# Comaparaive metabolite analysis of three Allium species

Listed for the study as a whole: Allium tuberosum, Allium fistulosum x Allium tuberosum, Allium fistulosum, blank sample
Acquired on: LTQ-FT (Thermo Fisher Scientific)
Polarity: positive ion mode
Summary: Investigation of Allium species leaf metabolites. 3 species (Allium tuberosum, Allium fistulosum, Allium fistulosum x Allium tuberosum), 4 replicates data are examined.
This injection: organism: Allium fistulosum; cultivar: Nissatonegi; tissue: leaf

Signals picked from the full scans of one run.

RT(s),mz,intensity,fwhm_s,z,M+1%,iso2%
8,309.999,5.1e5,10,-,-,-
9,235.180,2.2e5,6,-,-,-
12,308.001,4.8e5,6,-,-,-
17,308.002,4.4e5,6,-,-,-
21,308.001,6.3e5,15,-,-,-
21,235.181,4.0e5,19,1,9,-
31,308.001,3.8e5,7,-,-,-
41,309.998,7.1e5,6,-,-,-
41,311.995,2.8e5,57,-,-,-
50,311.996,2.3e5,9,-,-,-
51,308.001,8.0e5,36,1,12,93
51,609.272,5.7e5,42,-,-,-
51,235.181,4.1e5,27,-,-,-
56,309.999,5.0e5,10,-,-,-
57,235.181,3.2e5,7,-,-,-
62,235.181,2.7e5,4,-,-,-
75,309.998,6.8e5,16,1,11,-
75,235.181,3.9e5,9,-,-,-
80,311.996,2.1e5,7,1,18,-
83,308.001,8.0e5,42,-,-,-
83,609.272,5.2e5,29,1,31,-
83,311.995,2.7e5,9,1,14,-
83,611.288,1.8e5,103,-,-,-
85,309.998,7.5e5,26,-,-,-
85,235.181,4.3e5,10,-,-,-
89,235.181,3.1e5,6,-,-,-
89,311.996,1.7e5,10,1,13,-
98,235.181,3.0e5,7,-,-,-
105,309.999,4.3e5,12,-,-,-
120,235.181,3.7e5,10,1,14,-
121,311.995,1.8e5,16,-,-,-
127,308.002,4.4e5,7,-,-,-
129,309.998,4.8e5,16,-,-,-
129,311.996,1.7e5,7,-,-,-
136,308.001,4.8e5,16,-,-,-
145,235.181,2.6e5,7,-,-,-
149,235.181,3.5e5,31,-,-,-
150,309.998,4.8e5,20,-,-,-
153,311.996,1.6e5,7,-,-,-
156,235.181,3.6e5,25,-,-,-
158,311.995,2.0e5,17,-,-,-
159,308.001,5.6e5,6,1,13,98
159,609.272,4.0e5,25,1,31,-
162,308.002,4.5e5,19,1,16,-
174,309.998,4.9e5,22,1,13,-
178,235.181,3.4e5,7,1,13,-
197,308.001,6.3e5,14,1,12,9
197,609.272,4.3e5,35,1,32,-
197,235.181,3.7e5,14,-,-,-
197,311.995,2.3e5,19,-,-,-
204,309.999,6.3e5,17,-,-,-
204,308.001,4.4e5,6,-,-,-
210,308.001,5.5e5,7,-,-,-
216,308.001,7.8e5,33,1,10,95
216,609.273,6.2e5,7,-,-,-
216,235.181,4.6e5,23,1,13,-
216,311.995,2.7e5,17,1,10,-
216,611.288,1.6e5,113,-,-,-
229,309.998,5.4e5,20,-,-,-
229,311.995,1.6e5,4,-,-,-
232,235.181,2.1e5,7,-,-,-
236,311.995,1.9e5,10,-,-,-
240,609.272,3.8e5,25,-,-,-
245,308.002,4.3e5,12,1,15,-
249,309.998,4.7e5,16,-,-,-
262,308.002,3.7e5,13,-,-,-
264,309.998,4.5e5,10,-,-,-
264,235.181,3.5e5,25,-,-,-
265,311.995,1.9e5,34,1,10,-
267,609.272,3.5e5,34,-,-,-
281,308.002,4.2e5,6,1,16,-
281,235.181,3.8e5,28,1,14,-
281,611.288,1.3e5,111,-,-,-
283,309.998,5.1e5,32,1,13,1
286,309.999,4.1e5,7,1,17,2
292,308.002,4.4e5,12,-,-,-
303,309.999,5.0e5,10,1,14,4
303,308.002,4.9e5,4,-,-,-
303,235.181,3.8e5,39,-,-,-
308,308.001,5.3e5,19,-,-,-
315,311.995,1.9e5,98,1,11,-
330,308.001,5.0e5,13,-,-,-
330,309.998,5.0e5,45,-,-,-
334,308.002,5.1e5,6,1,13,99
340,235.181,3.1e5,6,-,-,-
356,309.998,4.7e5,16,1,14,4
357,308.001,4.6e5,9,-,-,-
369,609.288,2.2e6,5,-,-,-
369,810.431,9.5e5,6,2,93,-
369,235.181,6.2e5,8,1,14,-
369,380.036,1.7e5,10,-,-,-
369,377.043,1.2e5,8,-,-,-
376,325.113,6.7e5,9,-,-,-
378,315.128,1.4e5,7,-,-,-
383,178.053,1.3e5,5,-,-,-
384,462.164,2.3e5,7,-,-,-
384,432.153,1.4e5,5,-,-,-
386,219.080,3.3e5,7,-,-,-
386,178.053,1.6e5,7,-,-,-
388,520.169,1.1e6,7,1,25,-
388,862.285,6.0e5,5,1,27,-
389,458.186,5.8e5,9,1,17,-
389,325.112,1.9e5,5,1,33,-
389,800.302,1.5e5,7,-,-,-
393,685.239,3.8e5,11,1,28,-
393,325.113,3.5e5,8,1,18,-
393,1027.355,2.8e5,11,1,41,11
393,1369.467,1.6e5,7,1,53,-
395,1044.382,1.4e5,13,1,38,-
397,712.199,4.1e5,11,2,58,-
397,702.266,3.7e5,15,1,27,-
397,883.257,3.6e5,11,2,74,-
397,1054.314,3.0e5,13,2,82,-
397,1225.372,1.9e5,11,1,69,-
397,723.195,1.4e5,16,-,-,-
397,1225.873,1.3e5,13,2,99,-
399,360.150,4.1e5,16,1,12,-
399,541.141,3.8e5,9,1,11,-
399,738.151,3.2e5,9,1,21,-
399,381.079,2.1e5,18,1,13,-
399,370.083,1.5e5,8,2,41,-
399,235.180,1.3e5,15,-,-,-
401,503.070,1.6e5,7,-,-,-
404,378.035,2.2e5,32,-,-,-
404,235.180,1.6e5,13,-,-,-
407,610.284,1.8e5,19,1,15,-
407,810.916,1.7e5,17,1,17,-
415,330.067,4.0e5,4,-,-,-
415,476.179,3.3e5,6,-,-,-
417,355.099,5.3e6,6,1,14,11
417,178.052,3.3e5,8,-,-,-
417,219.080,1.7e5,8,-,-,-
418,178.053,2.4e6,8,1,9,6
418,416.158,3.4e5,6,-,-,-
424,363.996,1.5e5,19,-,-,-
440,235.180,1.3e5,21,-,-,-
457,235.180,1.3e5,46,-,-,-
482,378.036,1.5e5,6,1,26,-
499,235.180,1.3e5,24,-,-,-
589,235.180,1.8e5,23,1,12,-
609,178.054,1.3e5,10,-,-,-
611,355.099,2.7e6,7,1,15,10
611,178.053,8.7e5,8,1,10,9
611,586.064,3.7e5,7,-,-,-
611,585.056,2.0e5,7,-,-,-
611,178.054,1.5e5,5,1,21,53
611,378.036,1.3e5,10,1,28,-
614,664.115,1.2e5,5,-,-,-
662,235.180,1.2e5,15,-,-,-
689,209.102,1.3e5,11,-,-,-
689,652.251,1.3e5,9,2,46,-
691,548.204,6.9e5,9,2,45,-
691,444.156,3.8e5,9,2,33,-
691,340.109,2.5e5,9,2,24,-
691,470.108,2.5e5,12,1,15,-
691,547.700,1.9e5,9,-,-,-
691,756.298,1.4e5,9,2,50,-
691,678.203,1.4e5,11,1,35,-
693,235.180,1.1e5,20,-,-,-
709,235.180,1.1e5,14,-,-,-
726,378.035,1.2e5,10,-,-,-
736,235.180,1.3e5,23,-,-,-
744,173.128,2.8e5,8,-,-,-
746,268.104,4.7e5,7,-,-,-
769,173.128,4.6e5,10,1,8,-
799,337.088,1.6e5,8,-,-,-
801,235.180,1.2e5,15,-,-,-
822,282.154,1.3e5,14,-,-,-
827,235.180,1.3e5,34,-,-,-
863,394.127,3.4e5,12,1,13,-
868,235.181,1.3e5,10,-,-,-
888,378.035,1.4e5,10,-,-,-
890,207.113,6.1e5,7,1,15,-
890,166.086,3.8e5,12,1,9,-
893,207.113,8.3e5,7,1,11,-
893,166.086,3.8e5,7,1,9,-
893,207.114,1.2e5,7,-,-,-
901,235.180,1.4e5,40,-,-,-
915,354.078,1.4e5,13,-,-,-
915,296.170,1.2e5,8,-,-,-
917,235.181,1.5e5,21,-,-,-
925,354.078,2.7e5,8,-,-,-
939,787.191,2.0e5,11,1,29,-
939,235.180,1.7e5,21,-,-,-
945,773.212,4.4e5,12,1,38,10
951,554.110,1.8e5,17,1,32,12
972,235.180,1.7e5,25,-,-,-
972,522.181,1.6e5,19,-,-,-
992,554.110,2.0e5,17,-,-,-
1003,235.181,1.4e5,7,-,-,-
1006,235.180,2.0e5,26,-,-,-
1011,428.115,1.7e5,15,1,15,-
1011,235.181,1.6e5,6,-,-,-
1017,410.067,2.1e5,9,1,17,25
1036,205.097,8.4e5,10,1,11,-
1037,205.097,9.2e5,10,1,10,-
1037,246.123,2.3e5,10,-,-,-
1037,205.099,1.3e5,8,-,-,-
1048,787.192,2.5e5,9,1,28,-
1055,506.187,6.7e5,17,1,16,-
1055,235.180,2.4e5,8,-,-,-
1055,994.340,1.8e5,13,1,44,14
1055,516.120,1.7e5,13,2,52,-
1055,325.113,1.6e5,15,1,16,-
1055,313.070,1.6e5,17,2,22,-
1055,649.219,1.6e5,9,1,20,-
1055,760.196,1.2e5,9,2,62,-
1075,625.140,2.4e5,11,1,22,-
1075,380.032,1.3e5,37,-,-,-
1079,1054.364,5.8e5,14,1,49,18
1081,536.198,8.0e5,17,1,32,3
1081,649.220,6.8e5,14,1,24,5
1081,546.131,5.1e5,16,2,45,-
1081,1064.297,2.9e5,14,2,89,-
1081,843.279,2.1e5,14,1,43,9
1081,487.166,1.6e5,14,-,-,-
1081,611.162,1.4e5,10,1,39,-
1081,1054.333,1.2e5,14,1,45,-
1083,805.214,6.5e5,14,2,68,-
1083,325.113,3.5e5,16,1,19,-
1083,1037.338,3.4e5,14,1,48,15
1083,328.075,2.0e5,17,2,35,-
1085,235.181,3.0e5,30,1,16,-
1085,519.172,1.7e5,16,1,22,-
1089,1111.278,4.1e5,10,1,57,20
1089,530.242,1.4e5,8,-,-,-
1091,656.131,2.3e5,11,2,51,-
1094,1257.336,9.8e5,11,1,63,22
1094,1257.294,2.4e5,9,1,55,17
1094,1257.838,1.8e5,9,1,33,-
1098,773.213,2.8e6,11,1,39,10
1098,235.181,2.8e5,11,-,-,-
1098,800.174,1.4e5,9,-,-,-
1098,1057.240,1.4e5,9,2,85,-
1102,1287.347,1.0e6,12,1,69,26
1102,235.180,2.7e5,19,-,-,-
1102,1287.848,2.6e5,8,1,36,-
1104,671.136,2.3e5,14,2,67,-
1106,217.155,2.4e5,6,-,-,-
1108,470.108,9.3e5,9,1,13,14
1108,217.155,2.4e5,5,-,-,-
1113,558.106,1.2e5,14,1,24,21
1125,1122.244,3.2e5,17,2,98,-
1125,235.180,2.6e5,33,-,-,-
1125,1095.786,2.0e5,17,1,32,-
1127,1095.282,2.3e6,19,1,53,19
1127,575.105,3.3e5,21,2,59,-
1127,1112.310,1.5e5,21,1,64,22
1127,1149.203,1.2e5,21,1,51,19
1131,1095.319,1.7e5,21,1,56,-
1133,423.180,1.9e5,10,1,20,-
1135,470.108,1.4e6,12,1,15,12
1137,1125.294,6.3e5,16,1,55,20
1139,590.110,1.9e5,12,2,53,-
1141,235.180,2.7e5,24,-,-,-
1153,235.181,1.9e5,11,-,-,-
1157,235.180,2.2e5,13,-,-,-
1160,389.217,8.8e5,7,1,26,-
1160,406.243,3.3e5,7,1,18,-
1160,489.142,1.7e5,11,1,16,-
1160,794.453,1.6e5,7,1,44,-
1160,416.177,1.2e5,7,-,-,-
1160,371.206,1.2e5,9,-,-,-
1166,235.181,2.2e5,7,1,17,-
1172,558.106,1.3e5,11,-,-,-
1179,387.201,8.4e5,9,1,14,-
1179,404.228,2.8e5,9,1,25,-
1182,380.095,3.5e6,5,1,39,25
1182,766.289,3.2e5,8,1,28,-
1184,380.100,2.7e5,14,1,12,43
1185,380.094,9.3e6,8,1,1,9
1185,759.181,3.7e5,8,1,26,-
1185,736.206,3.3e5,8,1,30,-
1190,235.181,2.2e5,9,1,16,-
1191,380.095,2.2e6,7,-,-,-
1193,676.097,3.1e5,20,1,16,13
1194,611.160,1.8e6,9,1,35,6
1194,235.180,2.3e5,7,1,16,-
1194,638.120,1.9e5,8,2,65,-
1200,589.191,2.1e5,11,1,36,-
1200,235.181,1.9e5,6,-,-,-
1202,470.108,5.1e5,24,1,12,13
1205,1457.060,1.3e5,9,-,-,-
1210,235.180,2.2e5,14,-,-,-
1213,382.110,1.1e6,9,1,1,8
1213,383.113,1.5e5,9,1,14,-
1217,235.180,2.1e5,7,-,-,-
1218,382.112,2.3e5,12,-,-,-
1231,235.180,2.3e5,20,-,-,-
1231,387.201,1.3e5,10,-,-,-
1238,235.181,2.1e5,7,-,-,-
1245,470.108,8.3e5,20,1,12,13
1250,235.181,2.0e5,7,-,-,-
1258,235.180,2.3e5,7,-,-,-
1264,933.229,1.3e5,12,1,44,-
1267,611.160,1.6e5,9,1,32,-
1269,949.260,2.5e5,9,1,45,-
1272,235.180,2.3e5,38,-,-,-
1275,472.124,1.5e5,9,1,22,-
1278,470.108,1.8e6,13,1,14,14
1287,503.191,4.3e5,9,1,24,-
1296,473.201,1.3e5,11,1,35,-
1302,1081.303,1.3e5,8,1,46,-
1315,235.180,2.5e5,25,-,-,-
1315,395.191,2.4e5,11,1,15,-
1317,1081.303,1.6e5,8,1,49,-
1323,1111.313,2.3e5,8,1,49,16
1327,448.217,1.3e5,8,-,-,-
1334,949.260,1.5e5,8,1,37,-
1338,609.217,1.5e5,11,1,22,-
1345,506.202,1.8e5,9,-,-,-
1351,235.181,2.2e5,8,-,-,-
1359,919.251,5.4e5,16,1,46,14
1359,235.181,2.3e5,8,-,-,-
1361,371.206,2.0e5,8,1,15,-
1363,589.192,4.7e5,10,1,35,-
1363,624.229,1.7e5,10,1,29,-
1363,1339.654,1.4e5,8,1,66,-
1363,702.148,1.2e5,10,1,31,-
1365,235.180,2.4e5,50,-,-,-
1367,949.261,1.2e5,8,1,45,-
1368,660.102,2.5e5,11,1,19,13
1376,235.180,2.4e5,22,-,-,-
1388,235.181,2.1e5,9,-,-,-
1390,660.102,3.1e5,9,1,23,12
1392,371.206,7.8e5,9,1,20,-
1392,388.233,1.8e5,9,1,18,-
1395,1131.450,1.5e5,9,1,58,30
1397,811.418,1.7e5,354,-,-,-
1399,224.012,1.2e5,31,-,-,-
1409,1197.628,6.8e5,8,1,64,24
1411,1051.570,1.0e6,8,1,60,22
1411,371.206,4.7e5,8,1,17,-
1411,235.181,2.5e5,8,-,-,-
1411,1051.539,1.8e5,11,-,-,-
1411,388.233,1.5e5,8,-,-,-
1419,1179.580,4.1e5,8,1,66,23
1419,626.258,1.8e5,8,-,-,-
1419,224.012,1.3e5,34,-,-,-
1426,1193.598,2.6e6,11,1,63,22
1426,1194.101,3.9e5,7,1,35,-
1426,633.267,3.7e5,11,2,85,-
1426,653.780,3.6e5,11,2,67,-
1426,1228.636,2.0e5,11,1,70,29
1426,624.261,1.4e5,11,2,69,-
1428,1193.562,5.3e5,11,1,59,-
1430,969.399,9.3e5,11,1,54,14
1430,534.107,3.6e5,20,1,19,13
1430,969.375,1.5e5,9,1,52,-
1432,1047.539,1.1e6,9,1,55,20
1432,1047.508,1.7e5,7,-,-,-
1432,560.238,1.5e5,7,-,-,-
1435,463.087,3.1e5,13,1,18,-
1441,645.783,7.7e5,17,2,69,-
1441,1222.575,3.8e5,9,2,98,-
1441,1212.642,2.8e5,19,1,63,-
1441,625.270,1.6e5,19,2,63,-
1444,1177.601,9.0e6,13,1,66,21
1444,1178.107,2.4e6,9,1,37,5
1444,885.487,1.9e5,13,1,46,-
1444,1186.119,1.6e5,9,2,117,-
1444,1179.077,1.5e5,13,2,225,-
1446,1104.576,7.9e5,11,2,111,-
1446,1104.541,1.5e5,6,2,93,-
1448,1031.545,7.2e6,10,1,58,19
1448,1031.516,1.3e6,8,1,55,18
1448,1032.049,1.6e5,6,-,-,-
1448,1149.548,1.2e5,8,2,113,-
1448,241.074,1.2e5,27,-,-,-
1450,572.754,3.5e5,12,2,55,-
1450,1066.584,1.7e5,10,1,54,-
1450,692.076,1.3e5,10,-,-,-
1450,1031.603,1.3e5,15,1,73,28
1452,378.035,3.2e5,148,1,22,-
1454,969.400,5.3e5,8,1,48,-
1456,224.012,1.2e5,14,-,-,-
1460,1017.529,4.0e6,10,1,55,18
1460,1047.542,2.7e6,10,1,57,17
1460,376.040,4.3e5,14,1,14,-
1460,235.181,3.7e5,51,1,13,-
1460,565.746,3.5e5,10,2,53,-
1460,1018.508,3.0e5,10,1,37,-
1460,1033.039,2.6e5,8,1,26,-
1460,1052.569,1.8e5,14,1,59,19
1460,1018.033,1.4e5,8,1,27,-
1462,1047.512,3.6e5,12,1,63,24
1462,560.238,2.5e5,12,2,41,-
1462,1047.573,1.4e5,12,-,-,-
1462,241.074,1.2e5,22,-,-,-
1468,457.207,1.6e5,10,-,-,-
1468,544.128,1.6e5,28,1,27,-
1468,224.012,1.3e5,6,-,-,-
1468,534.107,1.2e5,10,-,-,-
1470,235.181,2.6e5,12,-,-,-
1479,885.483,3.4e6,9,1,50,14
1479,920.523,3.2e5,9,1,51,12
1479,235.181,2.8e5,12,-,-,-
1479,1003.421,1.4e5,11,1,57,-
1483,1193.597,1.2e5,7,1,53,-
1488,235.181,2.2e5,7,-,-,-
